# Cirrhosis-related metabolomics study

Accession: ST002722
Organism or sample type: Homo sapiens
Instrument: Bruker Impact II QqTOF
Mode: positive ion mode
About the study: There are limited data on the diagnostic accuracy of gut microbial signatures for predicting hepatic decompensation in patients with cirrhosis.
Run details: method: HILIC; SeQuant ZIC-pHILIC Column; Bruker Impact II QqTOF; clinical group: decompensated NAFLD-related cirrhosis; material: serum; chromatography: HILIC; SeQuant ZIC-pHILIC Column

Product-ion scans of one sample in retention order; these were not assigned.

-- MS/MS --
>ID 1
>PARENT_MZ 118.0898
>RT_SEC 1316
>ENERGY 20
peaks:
118.090: 100

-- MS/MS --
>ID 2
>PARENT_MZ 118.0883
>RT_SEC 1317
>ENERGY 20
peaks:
118.091: 100

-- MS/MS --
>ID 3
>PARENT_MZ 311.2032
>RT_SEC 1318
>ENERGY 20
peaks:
311.205: 100

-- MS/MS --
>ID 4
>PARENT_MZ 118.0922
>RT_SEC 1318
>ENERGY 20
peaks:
118.090: 100

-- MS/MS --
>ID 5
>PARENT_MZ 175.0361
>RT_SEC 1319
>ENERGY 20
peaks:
118.090: 100

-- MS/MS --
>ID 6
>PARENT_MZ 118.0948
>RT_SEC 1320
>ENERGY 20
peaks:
118.090: 100

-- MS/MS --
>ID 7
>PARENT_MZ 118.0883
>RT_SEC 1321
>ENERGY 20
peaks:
118.091: 100

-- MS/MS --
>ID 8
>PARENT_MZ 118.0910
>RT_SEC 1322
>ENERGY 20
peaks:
118.090: 100

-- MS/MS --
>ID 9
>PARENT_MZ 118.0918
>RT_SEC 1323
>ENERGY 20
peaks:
118.091: 100

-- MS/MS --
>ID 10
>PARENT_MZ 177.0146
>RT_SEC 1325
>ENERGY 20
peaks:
118.089: 100

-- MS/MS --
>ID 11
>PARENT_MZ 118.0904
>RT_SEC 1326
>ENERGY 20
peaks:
118.090: 100

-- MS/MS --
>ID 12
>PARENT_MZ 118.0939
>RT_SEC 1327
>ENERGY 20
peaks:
118.090: 100

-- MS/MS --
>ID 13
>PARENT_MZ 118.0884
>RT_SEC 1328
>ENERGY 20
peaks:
118.090: 100

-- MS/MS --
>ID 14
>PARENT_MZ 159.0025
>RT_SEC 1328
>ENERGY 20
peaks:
98.979: 100

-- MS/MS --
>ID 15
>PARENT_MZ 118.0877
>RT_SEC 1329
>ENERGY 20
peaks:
118.090: 100

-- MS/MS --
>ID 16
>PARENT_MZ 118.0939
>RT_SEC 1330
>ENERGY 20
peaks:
118.090: 100

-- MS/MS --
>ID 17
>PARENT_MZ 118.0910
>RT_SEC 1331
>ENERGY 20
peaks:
118.091: 100

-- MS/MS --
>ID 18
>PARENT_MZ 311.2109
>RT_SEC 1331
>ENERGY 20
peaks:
311.208: 100 | 223.117: 70

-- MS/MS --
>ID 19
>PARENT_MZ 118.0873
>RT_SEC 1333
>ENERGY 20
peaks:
118.091: 100

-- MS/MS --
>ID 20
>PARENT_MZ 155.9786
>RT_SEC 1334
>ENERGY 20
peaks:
98.979: 100

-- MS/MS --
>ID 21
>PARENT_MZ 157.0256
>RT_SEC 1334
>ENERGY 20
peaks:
98.979: 100

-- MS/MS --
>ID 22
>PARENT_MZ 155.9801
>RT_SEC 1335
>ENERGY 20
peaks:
98.979: 100

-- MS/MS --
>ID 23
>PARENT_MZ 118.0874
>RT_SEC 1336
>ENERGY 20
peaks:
118.090: 100

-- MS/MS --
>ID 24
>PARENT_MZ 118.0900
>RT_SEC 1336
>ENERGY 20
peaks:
118.091: 100

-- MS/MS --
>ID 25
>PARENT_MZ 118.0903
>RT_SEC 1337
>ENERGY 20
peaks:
118.090: 100

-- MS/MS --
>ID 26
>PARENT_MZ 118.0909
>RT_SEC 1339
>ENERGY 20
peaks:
118.091: 100

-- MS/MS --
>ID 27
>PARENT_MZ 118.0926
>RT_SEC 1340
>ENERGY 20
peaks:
118.091: 100

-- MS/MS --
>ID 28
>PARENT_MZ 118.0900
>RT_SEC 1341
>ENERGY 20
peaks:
118.090: 100

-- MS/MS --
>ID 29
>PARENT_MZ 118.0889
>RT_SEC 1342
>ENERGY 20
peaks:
118.091: 100

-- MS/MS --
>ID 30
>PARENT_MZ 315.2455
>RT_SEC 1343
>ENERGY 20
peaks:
315.237: 100

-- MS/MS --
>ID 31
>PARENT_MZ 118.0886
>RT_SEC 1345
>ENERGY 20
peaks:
118.090: 100

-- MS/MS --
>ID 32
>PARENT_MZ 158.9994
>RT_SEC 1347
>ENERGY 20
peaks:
98.979: 100

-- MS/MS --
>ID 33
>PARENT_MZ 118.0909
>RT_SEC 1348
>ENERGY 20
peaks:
118.090: 100

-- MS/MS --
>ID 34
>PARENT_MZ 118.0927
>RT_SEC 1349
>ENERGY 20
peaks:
118.090: 100

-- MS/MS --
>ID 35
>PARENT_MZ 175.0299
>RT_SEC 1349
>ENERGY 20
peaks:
118.091: 100

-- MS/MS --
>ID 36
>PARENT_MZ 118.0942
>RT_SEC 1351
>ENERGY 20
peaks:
118.090: 100

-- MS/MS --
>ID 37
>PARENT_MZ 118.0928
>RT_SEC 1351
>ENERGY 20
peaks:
118.090: 100

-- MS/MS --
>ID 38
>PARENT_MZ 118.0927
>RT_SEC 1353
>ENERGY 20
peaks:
118.091: 100

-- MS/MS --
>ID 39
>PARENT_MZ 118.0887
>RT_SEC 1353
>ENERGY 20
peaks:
118.091: 100

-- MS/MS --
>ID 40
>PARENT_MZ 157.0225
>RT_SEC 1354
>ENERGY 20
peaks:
98.979: 100

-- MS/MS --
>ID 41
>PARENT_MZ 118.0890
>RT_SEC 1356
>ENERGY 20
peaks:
118.091: 100

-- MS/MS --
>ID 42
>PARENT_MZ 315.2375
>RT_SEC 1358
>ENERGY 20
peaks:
315.240: 100

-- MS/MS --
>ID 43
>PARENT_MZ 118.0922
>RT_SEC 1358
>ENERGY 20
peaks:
118.090: 100

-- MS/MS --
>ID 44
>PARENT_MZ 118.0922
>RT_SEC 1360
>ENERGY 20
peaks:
118.090: 100

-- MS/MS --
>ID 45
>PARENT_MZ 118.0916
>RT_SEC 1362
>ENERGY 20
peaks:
118.090: 100

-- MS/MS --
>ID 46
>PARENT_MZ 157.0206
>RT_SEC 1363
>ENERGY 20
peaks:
98.979: 100

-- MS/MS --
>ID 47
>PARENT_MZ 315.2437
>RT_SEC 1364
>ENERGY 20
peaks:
315.238: 100

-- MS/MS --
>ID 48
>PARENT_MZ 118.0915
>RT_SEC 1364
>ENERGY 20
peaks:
118.090: 100

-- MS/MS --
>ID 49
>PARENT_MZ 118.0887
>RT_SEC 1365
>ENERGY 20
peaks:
118.091: 100

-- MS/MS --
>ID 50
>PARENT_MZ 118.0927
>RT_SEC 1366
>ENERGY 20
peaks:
118.091: 100

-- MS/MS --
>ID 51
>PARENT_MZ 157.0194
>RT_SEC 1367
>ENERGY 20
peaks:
98.979: 100
